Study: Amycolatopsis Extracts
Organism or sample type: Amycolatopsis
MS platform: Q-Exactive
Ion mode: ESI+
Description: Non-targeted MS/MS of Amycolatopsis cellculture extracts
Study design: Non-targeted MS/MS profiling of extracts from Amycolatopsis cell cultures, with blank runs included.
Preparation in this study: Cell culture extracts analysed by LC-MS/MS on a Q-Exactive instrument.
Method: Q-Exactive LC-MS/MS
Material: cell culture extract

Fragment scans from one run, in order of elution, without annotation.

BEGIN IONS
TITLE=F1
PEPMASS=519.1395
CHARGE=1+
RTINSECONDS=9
415.0369 15
359.0294 12
344.9790 21
299.0615 100
293.9330 3
283.0309 12
281.0502 12
239.0958 5
225.0422 5
223.0633 3
167.0553 31
153.9166 2
152.9194 3
149.0451 6
91.0575 18
END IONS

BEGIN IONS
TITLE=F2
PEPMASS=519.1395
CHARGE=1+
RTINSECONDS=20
415.0369 10
401.7868 3
359.0327 10
344.9789 23
299.0612 100
283.0296 11
281.0501 11
239.0949 10
223.0642 4
167.0554 24
149.0443 19
91.0574 17
END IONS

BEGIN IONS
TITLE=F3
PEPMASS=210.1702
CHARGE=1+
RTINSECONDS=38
192.1010 100
186.9652 60
152.0695 15
151.0390 68
94.0798 13
87.0442 17
END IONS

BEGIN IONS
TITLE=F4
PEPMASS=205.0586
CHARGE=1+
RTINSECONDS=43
205.0601 61
187.0870 14
186.9569 9
181.9506 50
163.9401 100
153.9563 10
149.0235 50
146.9612 39
135.9455 14
128.9505 45
123.9454 10
105.9349 14
93.0702 5
80.1096 6
END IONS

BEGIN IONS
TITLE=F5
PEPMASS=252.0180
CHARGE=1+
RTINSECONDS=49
247.0121 79
229.0022 100
228.9136 8
210.9507 5
200.9195 7
166.0216 6
104.1072 25
84.9600 6
END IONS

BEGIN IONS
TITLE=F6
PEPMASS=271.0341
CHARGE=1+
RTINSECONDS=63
271.0334 100
130.0062 7
126.0549 10
END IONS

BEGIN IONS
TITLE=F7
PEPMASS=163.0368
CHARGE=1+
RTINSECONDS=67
163.0372 13
145.0651 3
139.9822 100
135.0918 3
117.0699 3
117.0547 3
116.9663 38
105.0335 8
98.9555 5
84.9599 3
80.9453 19
END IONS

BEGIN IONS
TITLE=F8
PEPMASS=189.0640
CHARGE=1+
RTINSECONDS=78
189.0641 93
165.9825 14
146.0384 45
145.1022 3
119.0275 100
114.0666 4
86.0444 3
END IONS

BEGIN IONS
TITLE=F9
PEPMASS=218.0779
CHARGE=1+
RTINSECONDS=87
218.0790 72
201.0660 100
194.9439 21
174.0846 2
125.0599 2
END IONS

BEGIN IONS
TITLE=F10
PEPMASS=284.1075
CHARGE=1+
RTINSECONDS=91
284.1092 100
239.1494 20
197.0744 5
158.0598 10
147.0288 27
146.0603 6
144.1273 5
141.1018 6
133.0859 7
119.0346 7
91.9252 5
89.0597 6
END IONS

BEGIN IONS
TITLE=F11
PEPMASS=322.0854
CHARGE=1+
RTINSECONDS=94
322.0889 42
317.1020 35
305.0629 49
299.0912 100
289.1070 14
281.0800 8
271.0968 23
253.0862 5
176.0321 94
169.0474 7
159.0055 22
120.9813 2
102.9704 9
85.0287 3
84.9599 58
END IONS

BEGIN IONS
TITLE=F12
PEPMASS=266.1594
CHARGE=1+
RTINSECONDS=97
221.1288 36
179.1182 31
167.0810 2
162.0916 100
120.0809 16
END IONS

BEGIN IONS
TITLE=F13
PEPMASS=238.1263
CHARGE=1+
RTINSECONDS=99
220.1444 6
203.0912 12
197.1285 8
162.0910 3
161.1077 9
161.0811 35
143.0705 30
101.0598 36
83.0494 100
END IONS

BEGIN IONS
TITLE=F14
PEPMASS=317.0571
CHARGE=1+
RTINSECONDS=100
317.0569 79
302.0329 100
299.1025 5
287.0096 25
285.0305 3
253.0585 3
236.0564 3
211.0870 3
END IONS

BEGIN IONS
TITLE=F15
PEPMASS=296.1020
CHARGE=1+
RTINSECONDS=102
296.1025 100
281.0533 11
278.0951 4
278.0674 20
264.0519 10
263.0442 13
232.1166 10
214.0706 4
161.1067 2
88.9831 2
79.0540 2
END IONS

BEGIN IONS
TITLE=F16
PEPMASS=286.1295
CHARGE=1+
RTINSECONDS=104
263.1184 61
208.0979 100
196.0965 14
112.0757 47
END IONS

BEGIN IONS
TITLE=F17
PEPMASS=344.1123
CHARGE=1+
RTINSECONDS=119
344.1099 32
326.1002 100
303.0645 13
293.0807 18
275.0704 35
257.0604 3
217.1595 2
191.2055 2
133.0856 3
89.0599 4
80.8937 2
END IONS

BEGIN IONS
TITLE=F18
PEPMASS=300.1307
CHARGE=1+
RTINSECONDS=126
300.1323 52
283.1732 3
283.1074 18
282.1239 32
268.1251 2
255.1129 72
254.1291 9
250.0012 2
209.1284 4
186.0552 8
185.0720 4
175.0866 17
171.7898 2
167.0817 4
157.0763 12
155.0813 10
148.0756 3
146.0602 100
139.0866 4
130.0655 2
END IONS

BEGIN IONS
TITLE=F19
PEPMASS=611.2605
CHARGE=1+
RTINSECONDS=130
447.3468 3
306.1333 100
289.1068 2
288.1227 4
271.0958 3
270.1125 9
253.0860 5
247.0966 65
244.0970 14
229.0862 42
227.0706 18
225.0913 11
211.0756 38
203.0701 2
201.0912 18
199.0757 3
185.0599 32
183.0807 12
END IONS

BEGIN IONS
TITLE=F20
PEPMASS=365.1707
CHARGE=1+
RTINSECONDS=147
337.0598 7
320.1129 35
319.0486 4
312.2096 3
302.1010 8
284.0918 34
276.0867 18
275.0574 5
274.1083 5
267.0524 51
259.0600 17
258.0757 76
249.0435 100
243.0650 22
241.0497 55
239.0699 33
231.0336 16
230.0811 20
225.0544 34
217.0502 39
216.0655 7
215.0699 16
213.0547 74
201.0549 6
199.0388 5
197.0601 12
189.0550 16
185.0595 12
173.0598 5
141.0873 3
138.0304 3
122.0600 3
81.0425 3
END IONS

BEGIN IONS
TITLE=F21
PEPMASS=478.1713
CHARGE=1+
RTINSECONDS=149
314.1024 24
300.0865 66
297.0746 6
283.0602 20
282.0759 100
272.0926 3
269.0803 4
265.0496 41
256.0602 37
255.0649 26
254.0804 6
251.1450 39
250.1419 39
241.0495 10
239.0710 7
237.0548 75
227.0701 14
213.0532 4
209.0603 6
129.0542 3
85.0287 20
END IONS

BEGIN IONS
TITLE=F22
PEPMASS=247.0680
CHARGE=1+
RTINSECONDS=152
247.0710 100
229.0609 24
219.0754 25
203.0813 3
201.1028 2
201.0659 72
193.0749 2
188.0716 2
186.0423 3
175.0641 3
173.0709 1
159.0918 3
158.0476 10
149.0484 2
124.0870 4
END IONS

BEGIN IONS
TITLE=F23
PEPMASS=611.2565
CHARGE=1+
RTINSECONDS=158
328.1155 100
306.1205 18
288.1227 92
271.0966 7
270.1125 8
253.0857 3
247.0968 3
245.0815 2
229.0861 60
228.1019 4
225.0912 9
211.0757 2
201.0914 6
END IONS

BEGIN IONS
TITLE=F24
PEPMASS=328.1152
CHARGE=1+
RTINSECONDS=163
328.1155 100
310.1043 3
269.0783 17
241.0837 13
110.0213 23
END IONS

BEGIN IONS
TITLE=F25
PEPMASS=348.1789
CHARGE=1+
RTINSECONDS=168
348.1785 100
288.1566 21
270.1462 2
240.1362 2
220.0948 46
END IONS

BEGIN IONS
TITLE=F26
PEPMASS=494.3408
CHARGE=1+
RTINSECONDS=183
227.1545 87
187.1479 2
185.1077 13
184.0997 100
89.0597 2
END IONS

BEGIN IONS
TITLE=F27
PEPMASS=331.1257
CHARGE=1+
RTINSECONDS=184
313.1177 9
287.1384 34
285.1443 25
272.1158 13
271.1077 100
270.1122 13
269.1284 90
253.0972 20
252.1024 8
227.1184 33
225.1023 8
225.0668 5
224.1072 6
210.0919 20
190.0692 5
189.0661 4
122.0602 2
END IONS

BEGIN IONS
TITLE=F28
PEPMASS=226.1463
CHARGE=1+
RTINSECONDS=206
226.1462 93
211.1233 100
183.0918 4
180.1383 2
177.0913 2
170.0812 3
162.0078 5
152.0708 19
125.0596 2
124.0760 7
109.0648 5
84.9597 4
81.0701 15
END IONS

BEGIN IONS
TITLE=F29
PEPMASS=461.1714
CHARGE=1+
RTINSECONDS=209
461.1714 100
360.7619 3
327.1130 70
275.9366 3
91.9264 3
END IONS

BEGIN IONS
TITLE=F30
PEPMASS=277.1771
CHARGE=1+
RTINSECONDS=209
277.1774 100
260.1276 2
235.1700 7
233.1229 3
213.0958 1
201.0967 42
200.0932 13
160.0092 2
157.0498 28
133.0499 4
129.0188 3
105.0179 1
91.9311 1
END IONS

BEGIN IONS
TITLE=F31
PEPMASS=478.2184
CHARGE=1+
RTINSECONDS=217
478.2186 13
332.1606 53
315.1336 100
85.0285 10
END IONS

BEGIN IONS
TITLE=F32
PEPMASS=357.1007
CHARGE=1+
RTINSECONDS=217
357.0970 40
339.0977 47
321.0763 6
313.1068 23
313.0697 5
297.0772 25
295.0936 3
295.0598 12
293.0808 11
279.0765 100
269.0792 15
267.0649 2
251.0831 11
229.0614 5
220.9349 5
90.9767 5
END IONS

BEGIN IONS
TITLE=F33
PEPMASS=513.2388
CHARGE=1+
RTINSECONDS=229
513.2383 20
470.1842 100
469.2140 2
455.1601 2
437.1501 3
426.1970 9
225.1390 25
206.1178 8
183.0919 6
148.1122 3
END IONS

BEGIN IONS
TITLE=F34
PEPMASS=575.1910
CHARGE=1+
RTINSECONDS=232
531.1633 6
513.1533 36
510.1298 4
497.1577 7
495.1435 78
471.1440 67
469.1684 15
469.1172 5
467.1504 6
466.1037 13
453.1349 22
451.1162 14
449.1385 89
435.1241 15
434.1127 4
425.1355 5
420.0996 5
411.1208 4
409.1036 12
407.1294 7
386.1523 48
380.1068 4
375.0955 4
357.1100 5
307.0601 7
279.0650 22
269.0804 5
251.0703 5
227.0701 5
225.0551 35
199.0757 13
189.0552 13
188.0835 5
173.0600 100
133.0857 5
89.0599 7
END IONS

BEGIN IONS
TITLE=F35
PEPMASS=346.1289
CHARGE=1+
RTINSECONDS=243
341.8966 82
319.3420 89
237.0961 80
210.1324 94
209.1290 100
79.1140 70
END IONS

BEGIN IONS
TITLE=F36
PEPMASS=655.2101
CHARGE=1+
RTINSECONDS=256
602.1537 16
596.2640 27
578.2839 15
578.1633 23
529.7067 13
301.0716 15
300.0853 22
278.2474 15
261.0764 100
259.0601 50
255.0645 15
241.0491 26
133.0861 24
102.0677 14
89.0598 26
END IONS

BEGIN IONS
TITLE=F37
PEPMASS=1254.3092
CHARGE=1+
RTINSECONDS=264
1078.9127 7
778.3342 7
619.1432 41
601.1348 11
575.1530 25
559.1231 25
557.1077 100
531.1299 26
513.1196 8
469.1335 7
271.8946 6
205.0854 7
180.1061 6
84.8999 5
END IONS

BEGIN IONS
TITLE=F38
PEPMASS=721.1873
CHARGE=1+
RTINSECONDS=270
721.1863 100
719.3187 3
685.1674 4
662.1673 3
661.1670 39
651.3934 3
648.1580 48
643.1521 12
589.1414 35
437.1223 13
419.1116 3
282.0835 3
245.0444 12
219.0660 4
178.0493 3
177.0549 20
96.8875 2
96.0321 2
END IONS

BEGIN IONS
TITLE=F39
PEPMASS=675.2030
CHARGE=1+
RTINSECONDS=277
513.3544 5
410.4510 5
357.1337 8
355.1183 39
319.0803 6
313.1056 7
303.0857 43
301.0702 97
261.0753 46
259.0604 41
234.9881 5
217.0497 100
215.0703 37
191.0700 42
163.9533 5
150.9548 5
150.1739 4
139.0392 5
127.1648 4
89.0597 8
87.9255 4
END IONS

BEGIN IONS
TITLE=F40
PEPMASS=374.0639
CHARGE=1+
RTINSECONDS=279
359.1118 3
357.3937 2
344.0835 4
329.0049 10
311.2027 10
258.2065 2
252.9967 12
251.0000 5
250.0565 2
227.0917 2
176.9893 16
174.9923 33
131.8797 2
127.9480 2
98.9842 100
END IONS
